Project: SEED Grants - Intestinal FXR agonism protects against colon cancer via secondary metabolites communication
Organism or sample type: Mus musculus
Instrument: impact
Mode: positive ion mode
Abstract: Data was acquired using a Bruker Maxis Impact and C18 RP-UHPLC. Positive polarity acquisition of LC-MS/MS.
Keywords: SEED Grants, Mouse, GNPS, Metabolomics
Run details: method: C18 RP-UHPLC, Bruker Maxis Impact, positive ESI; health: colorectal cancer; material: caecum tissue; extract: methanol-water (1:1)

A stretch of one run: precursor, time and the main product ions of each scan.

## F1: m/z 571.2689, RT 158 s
strong (>30%): 230.113 235.119 119.082 166.060
medium (5-30%): 195.076 306.151 207.124 225.098 451.196 110.070 322.152 178.048 202.118 140.069 343.200 237.125 364.135 391.251 261.089 530.274 468.222 506.269

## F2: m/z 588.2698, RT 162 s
strong (>30%): 257.122 110.072 157.060 202.083 487.734 171.112 185.055 199.108 181.097 239.114 301.129 228.135 488.231 420.186 115.052
medium (5-30%): 430.176 244.093 294.179 555.271 136.074 279.098 383.154

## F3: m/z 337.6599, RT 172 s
strong (>30%): 110.071
medium (5-30%): 228.112 299.112 273.133 162.091 301.128 136.077 284.102 253.092 120.055 271.107 91.053 181.107 219.109 300.119 93.047 174.091 245.128 111.076 263.142 136.052 162.050

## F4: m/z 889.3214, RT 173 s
strong (>30%): 874.426 849.341 849.843 417.124 875.433 246.155
medium (5-30%): 561.296 824.260 302.098 850.343 187.070 552.192 695.216 136.075 580.187 509.151 231.059 346.087 825.260 876.427 361.181 279.094

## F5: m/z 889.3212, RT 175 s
strong (>30%): 874.424 849.844 849.343 417.124 246.154 824.256 850.348 875.427
medium (5-30%): 552.200 187.068 695.215 561.300 346.082 361.184 302.096 796.273 580.182 175.114 825.270 850.841 562.301 676.323

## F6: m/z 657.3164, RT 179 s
strong (>30%): 657.313 143.117 110.071
medium (5-30%): 171.113 384.188 471.234 405.685 600.771 253.090 591.768 520.254 592.270 435.204 201.123 534.252 534.740 520.768 511.248 572.262 482.236 111.074 277.138

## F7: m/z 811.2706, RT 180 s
strong (>30%): 718.324 205.081 629.278 417.125 187.070 719.329 695.216 401.168
medium (5-30%): 314.133 383.154 346.088 302.097 580.190 552.193 136.075 630.279 159.076 229.117 279.096 199.106 496.241 316.150

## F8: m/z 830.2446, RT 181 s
strong (>30%): 790.265 790.764 791.267
medium (5-30%): 793.274 205.081 187.071 782.279 417.124 718.324 782.783 745.744 159.075 302.098 582.205 793.775 791.773 755.248 824.263 719.327 629.278 754.749 740.301

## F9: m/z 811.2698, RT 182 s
strong (>30%): 205.081 718.323 629.279 187.070 417.126 401.165 314.134 719.328
medium (5-30%): 695.215 302.095 383.155 580.187 552.198 346.087 159.076 630.280 201.122 509.152 136.075 170.044 245.075 296.124

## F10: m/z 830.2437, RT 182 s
strong (>30%): 790.266 790.766 205.081 791.277
medium (5-30%): 718.322 159.074 417.118 791.775 793.781 187.070 782.768 793.274 302.094 697.237 781.252 754.741 401.169 782.281 740.318 346.085 673.243 746.240

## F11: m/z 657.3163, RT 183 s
strong (>30%): 657.316 216.097 143.117
medium (5-30%): 591.765 560.291 384.187 324.156 329.178 253.091 534.761 600.772 333.188 110.071 534.257 471.230 520.260 592.274 217.105 559.282 171.112 559.789 144.122

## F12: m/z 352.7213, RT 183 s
strong (>30%): 173.127 169.132 215.084 160.078 110.072
medium (5-30%): 217.136 130.085 260.195 174.131 86.098 201.122 124.115 314.149 147.111 104.053 233.092 129.104 161.083 205.101 170.133 198.059 261.190

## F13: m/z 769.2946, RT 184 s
strong (>30%): 261.090 233.094 729.315 244.164 730.316 188.074 729.822
medium (5-30%): 331.197 505.162 226.118 104.053 136.073 390.129 565.296 418.230 356.112 668.224 226.155 547.253 245.075 640.228 234.097

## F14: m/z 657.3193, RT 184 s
strong (>30%): 657.313 216.098 143.117
medium (5-30%): 171.113 600.779 253.089 560.291 520.257 334.179 110.070 384.184 435.203 329.180 471.730 324.150 559.778 333.191 258.109 530.283 197.124 227.103 385.199

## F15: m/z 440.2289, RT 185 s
strong (>30%): 110.071 143.117
medium (5-30%): 277.138 253.092 86.096 136.077 435.203 334.172 367.221 157.060 340.125 294.167 201.123 405.689 334.675 213.135 384.186 273.130 111.072 271.101 322.113 378.187

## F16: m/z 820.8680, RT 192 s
strong (>30%): 217.081 175.107 289.150 505.225 820.864 232.128 129.102 189.087 271.137 418.190 274.104 618.313 388.144
medium (5-30%): 118.084 487.212 169.061 334.139 120.080 283.105 506.226 429.160 243.147

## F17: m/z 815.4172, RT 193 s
strong (>30%): 615.346 388.164 260.105 743.405 487.234 616.350 815.418
medium (5-30%): 149.074 200.138 257.123 104.052 389.167 616.276 371.137 744.404 243.080 175.118 357.175 339.166 228.132 389.250 340.151

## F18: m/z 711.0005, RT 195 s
strong (>30%): 355.161 460.701 215.101 708.316 492.241 461.202 276.166 169.096
medium (5-30%): 213.086 314.170 240.133 670.305 468.244 187.106 709.317 356.163 454.229 175.118 185.091 687.331 244.091 331.125

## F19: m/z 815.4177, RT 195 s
strong (>30%): 260.105 615.347 388.165 813.395
medium (5-30%): 815.408 743.405 149.074 616.347 200.139 339.164 487.235 175.117 104.053 257.125 243.078 371.133 240.096 101.072 488.237 389.249 357.177 261.106

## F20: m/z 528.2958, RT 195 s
strong (>30%): 216.097 105.066
medium (5-30%): 237.134 181.060 199.071 254.161 164.033 217.097 188.103 522.268 350.217 185.103 212.134 286.137 196.144 189.122 467.309 214.154 329.180 197.126
weak (<5%): 118.083 322.225

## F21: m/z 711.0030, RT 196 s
strong (>30%): 355.161 460.703 215.103 492.242 708.318 276.167 461.202 213.088 169.097
medium (5-30%): 240.135 670.305 468.247 709.323 175.119 687.333 454.232 668.327 187.108 607.269 314.171 185.093 356.161

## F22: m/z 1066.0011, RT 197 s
strong (>30%): 920.400 1065.998 909.421 921.402 908.920 355.161
medium (5-30%): 215.102 492.241 909.921 922.401 240.134 468.248 553.298 169.098 781.413 1019.467 276.164 314.169 454.230 670.307 708.320 356.166

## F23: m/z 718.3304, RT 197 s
strong (>30%): 492.247 460.701 215.100 355.161 708.312 276.165 692.285 169.099 613.931 614.278 613.609 463.185 461.202 141.101
medium (5-30%): 240.136 314.172 187.107 493.249 356.159 607.263 553.314 186.097

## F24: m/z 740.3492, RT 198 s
strong (>30%): 209.104 740.348 443.206 110.072 244.165 331.198 181.108 639.328 707.694 707.354 710.370 425.196 708.028
medium (5-30%): 356.174 390.195 468.259 225.097 338.165 355.685 682.386 169.134 224.104

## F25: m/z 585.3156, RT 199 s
strong (>30%): 227.104 199.105
medium (5-30%): 340.186 527.262 245.189 256.132 528.265 350.170 197.107 454.216 301.165 375.698 472.290 570.303 129.103 273.166 298.147 136.076 455.209 332.172 171.113 110.073

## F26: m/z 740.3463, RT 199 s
strong (>30%): 209.103 443.202 740.344 181.110 110.072 639.323 331.195 356.174 710.367 244.167 425.194 707.689 444.206
medium (5-30%): 390.200 159.112 603.793 224.102 338.161 468.259 625.299 271.131 169.133

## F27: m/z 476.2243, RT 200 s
strong (>30%): 120.082 369.260
medium (5-30%): 341.267 110.072 141.062 434.263 342.224 270.101 159.088 169.059 225.169 136.080 212.137 112.088 383.196 240.135 363.190 390.242 187.073 198.035 253.159 456.291

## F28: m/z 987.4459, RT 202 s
strong (>30%): 764.294 765.302
medium (5-30%): 355.159 429.163 645.236 627.227 897.426 746.295 213.086 766.305 516.195 863.365 231.097 798.360 781.414 668.325 314.134 215.100 498.182 217.081 454.236 553.294

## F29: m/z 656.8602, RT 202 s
strong (>30%): 200.138 228.134 211.142 299.171
medium (5-30%): 554.281 240.133 183.113 201.142 183.149 507.773 576.302 211.107 345.176 355.161 215.101 310.209 362.204 234.144 543.292 169.097 508.282 344.199

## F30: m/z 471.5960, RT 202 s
strong (>30%): 187.144
medium (5-30%): 129.102 132.099 215.136 201.122 398.245 101.072 188.147 211.115 166.089 368.198 102.055 169.097 212.091 272.157 240.139 143.121 141.104 462.763 247.128 165.104 157.111

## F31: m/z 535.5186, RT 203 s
strong (>30%): 443.204 209.102 425.191 181.108 110.071 159.112 356.170 244.165
medium (5-30%): 338.164 444.207 225.096 331.200 201.123 468.258 159.077 357.141 450.244 288.119 187.106 426.194 199.070 136.087

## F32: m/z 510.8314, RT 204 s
strong (>30%): 171.149 199.143 169.133 470.310 272.171 155.081 226.154 296.197 254.148
medium (5-30%): 255.148 371.241 325.222 353.212 197.128 333.714 227.159 471.306 130.094 127.082 175.118 84.047 362.243

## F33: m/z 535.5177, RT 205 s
strong (>30%): 443.203 209.103 425.191 110.072 159.113 356.172 181.108
medium (5-30%): 338.160 444.206 225.099 244.165 270.109 131.082 331.194 199.069 187.107 426.194 339.132 102.056 210.103 229.117 450.245

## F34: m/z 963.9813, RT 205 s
strong (>30%): 670.378 445.227 455.225 226.155 671.380 560.292 419.702 240.095
medium (5-30%): 909.444 511.760 613.295 355.160 258.110 446.228 211.142 455.733 457.199 565.332 339.165 183.147 447.228 617.333

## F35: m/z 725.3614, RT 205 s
strong (>30%): 725.359 241.119
medium (5-30%): 235.115 625.302 169.132 306.160 469.220 244.165 268.165 185.093 660.346 722.370 197.124 468.263 722.698 225.100 299.026 110.071 625.808 460.695 470.228 694.332

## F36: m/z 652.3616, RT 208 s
strong (>30%): 120.081 165.103 276.133 543.324 273.119 272.169 244.164 255.144
medium (5-30%): 331.166 259.106 568.346 186.090 465.208 143.117 493.203 345.166 325.187 171.113 456.293 569.341 639.382 242.080

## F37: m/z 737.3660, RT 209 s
strong (>30%): 459.243 227.101 328.149 388.165 199.106 233.148 260.105 441.232
medium (5-30%): 460.247 487.231 687.314 616.274 257.123 357.176 310.139 329.152 339.165 300.152 149.074 569.292 228.132 442.233

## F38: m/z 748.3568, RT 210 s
strong (>30%): 459.243 227.102 260.106 388.166 328.147 233.148 149.073 481.229 199.105 460.248 104.053
medium (5-30%): 487.230 441.231 200.140 748.348 257.123 339.164 243.080 261.106 371.136 687.307 242.145

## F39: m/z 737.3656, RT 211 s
strong (>30%): 459.244 260.108 227.103 233.147 199.106 388.160 460.246 328.149 441.231 487.235 257.123 357.174
medium (5-30%): 228.104 183.147 149.074 356.188 209.088 339.165 200.142 173.125 215.136 201.119

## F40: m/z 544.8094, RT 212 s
strong (>30%): 187.143
medium (5-30%): 215.138 268.164 259.139 188.146 183.148 446.270 175.118 143.119 185.092 355.197 211.144
weak (<5%): 216.140 86.098 353.254 328.706 157.096 219.079 217.135 280.166 276.166 142.120

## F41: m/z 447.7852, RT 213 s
strong (>30%): 326.170 244.164 183.148 439.253
medium (5-30%): 411.262 147.113 327.173 229.118 211.144 201.122 226.154 391.244 342.201 129.102 212.146 86.098 343.228 440.256 130.085 184.146
weak (<5%): 328.180 412.258

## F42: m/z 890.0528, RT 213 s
strong (>30%): 818.347 819.350 409.673 418.204
medium (5-30%): 674.289 673.291 410.175 213.084 231.107 419.210 801.340 344.154 572.213 679.269 820.342 104.055 246.155 590.234 159.075 721.301 679.808 675.274

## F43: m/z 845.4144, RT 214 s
strong (>30%): 845.413 316.127 714.313 286.117 172.071
medium (5-30%): 697.292 828.395 399.195 601.238 487.194 715.322 288.134 539.188 584.207 556.225 511.212 686.318 159.092 669.300 228.131 698.295 430.163

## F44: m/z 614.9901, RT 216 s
strong (>30%): 288.202 532.273 186.086
medium (5-30%): 315.129 175.118 129.102 244.091 403.228 169.060 158.092 289.205 383.192 141.065 298.101 533.274 216.096 271.176 200.138 215.138 133.060 201.122 242.185

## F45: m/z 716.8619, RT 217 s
strong (>30%): 159.112 187.107 594.772 245.186 258.108
medium (5-30%): 595.270 215.138 530.252 241.080 132.101 129.102 230.113 243.132 301.150 102.055 86.098 101.072 371.188 545.219 530.750 283.139 616.290

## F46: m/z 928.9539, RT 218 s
strong (>30%): 136.075 292.129 272.170 348.190 928.951 861.421 185.128 181.095 790.387 400.230 547.287 675.355 476.250 157.133 676.336
medium (5-30%): 747.366 363.165 365.219 293.131 894.434 862.424 528.287

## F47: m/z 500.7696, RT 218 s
strong (>30%): 175.119 129.102 216.096 186.086 158.092 288.203 187.144 181.060 198.087 201.122 244.091 200.139 169.058 294.146 226.082 86.099
medium (5-30%): 315.127 458.255 157.059 141.063 427.274 183.109

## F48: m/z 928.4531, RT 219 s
strong (>30%): 136.075 292.127 272.171 547.285 181.096 861.425
medium (5-30%): 185.125 157.134 747.363 675.356 928.449 676.330 363.164 790.386 348.189 476.251 791.394 365.222 677.326 383.158 400.223 748.366

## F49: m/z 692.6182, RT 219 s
strong (>30%): 284.172 233.164 120.080 266.161 231.098 86.098 110.072 203.101 156.074 244.094 339.246 184.071 262.116
medium (5-30%): 226.086 360.141 129.100 454.275 383.237 622.028 216.095 241.085 143.117

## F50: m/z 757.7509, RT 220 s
strong (>30%): 171.112 143.117 399.224 229.116 328.185 530.340
medium (5-30%): 643.429 284.196 201.087 187.107 215.100 286.138 498.290 736.414 400.228 470.297 442.191 242.112 284.124 736.913 329.190 144.121

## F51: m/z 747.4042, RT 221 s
strong (>30%): 200.139 228.133 299.170 211.142
medium (5-30%): 183.147 240.132 147.075 183.113 229.135 211.110 281.159 300.168 554.280 141.104 282.181 310.207 282.142 671.352 411.263 155.116 439.250 648.016

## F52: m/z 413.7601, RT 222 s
strong (>30%): 244.140 157.102 199.118 216.145 227.113
medium (5-30%): 112.086 101.072 197.103 409.262 294.156 245.139 120.082 226.129 341.204 311.181 175.116 84.041 183.147 198.134 200.119 113.092 340.208

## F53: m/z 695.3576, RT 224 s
strong (>30%): 232.140 173.127 129.102 695.352 201.122
medium (5-30%): 159.091 561.299 460.250 674.387 240.131 136.075 185.127 157.133 175.117 623.312 215.117 628.318 223.104 195.113 461.256 229.114 444.244

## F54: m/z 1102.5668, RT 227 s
strong (>30%): 1102.568 557.363
medium (5-30%): 339.236 233.164 347.229 261.160 628.408 558.367 375.200 742.444 732.330 129.102 828.391 600.273 262.113 546.268 715.307 1050.055 472.184 489.246 1093.547 229.091

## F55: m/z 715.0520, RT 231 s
strong (>30%): 399.221 171.112 671.419 402.246 515.333 143.117 672.422 498.294 173.089
medium (5-30%): 212.102 284.199 400.218 499.295 242.111 258.142 328.193 460.200 385.212 229.117 543.760 371.152 614.392

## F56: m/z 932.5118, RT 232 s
strong (>30%): 500.307 932.511 813.453
medium (5-30%): 501.308 587.339 268.164 381.248 700.369 215.139 353.255 814.455 433.209 795.443 468.279 187.143 355.197 643.348 183.148 211.144 346.179 588.344 682.359

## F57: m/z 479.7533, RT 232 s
strong (>30%): 187.144
medium (5-30%): 159.089 300.164 375.228 130.066 130.098 432.261 172.075 215.138 188.147 185.098 254.158 141.097 169.075 169.130 227.172 181.053 308.162 427.722 219.081 156.097 124.109

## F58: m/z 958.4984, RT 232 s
strong (>30%): 956.501 955.499 958.496 954.494
medium (5-30%): 956.012 827.405 510.233 511.225 399.197 828.398 810.369 286.110 811.384 187.070 290.083 528.233 272.172 159.089 300.168 752.394 416.140 565.279

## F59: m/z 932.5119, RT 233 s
strong (>30%): 500.307 932.510 813.455 268.164 381.248 215.138
medium (5-30%): 501.309 353.255 587.335 700.371 187.144 355.198 468.276 795.443 216.097 183.149 814.463 433.210 682.366 346.176 718.379 643.347

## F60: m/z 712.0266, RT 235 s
strong (>30%): 173.128 201.123
medium (5-30%): 580.276 322.186 679.342 175.118 174.130 451.231 445.193 240.098 581.272 245.075 102.056 229.118 120.080 195.076 305.155
weak (<5%): 628.304 340.152 259.092 330.162 115.085

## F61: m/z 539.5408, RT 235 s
strong (>30%): 136.076 359.167 110.071 209.116
medium (5-30%): 223.157 404.702 390.708 430.207 119.047 233.090 112.086 342.139 530.267 141.105 251.149 405.206 391.212 199.119 461.243 137.074 173.127 237.137

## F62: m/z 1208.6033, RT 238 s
strong (>30%): 344.181 1208.607 979.975 1092.533 444.172 215.137 457.265 980.482 1093.537
medium (5-30%): 345.181 867.427 980.978 187.141 981.475 768.355 1191.604 429.268 901.429 445.182 346.183 458.263 1192.597

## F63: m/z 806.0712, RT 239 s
strong (>30%): 344.178 215.139 187.143 444.174 546.766 212.103
medium (5-30%): 655.269 768.345 445.175 457.270 547.268 708.404 230.113 325.183 656.275 213.085 345.185 185.090 803.750 216.139 750.347 429.269
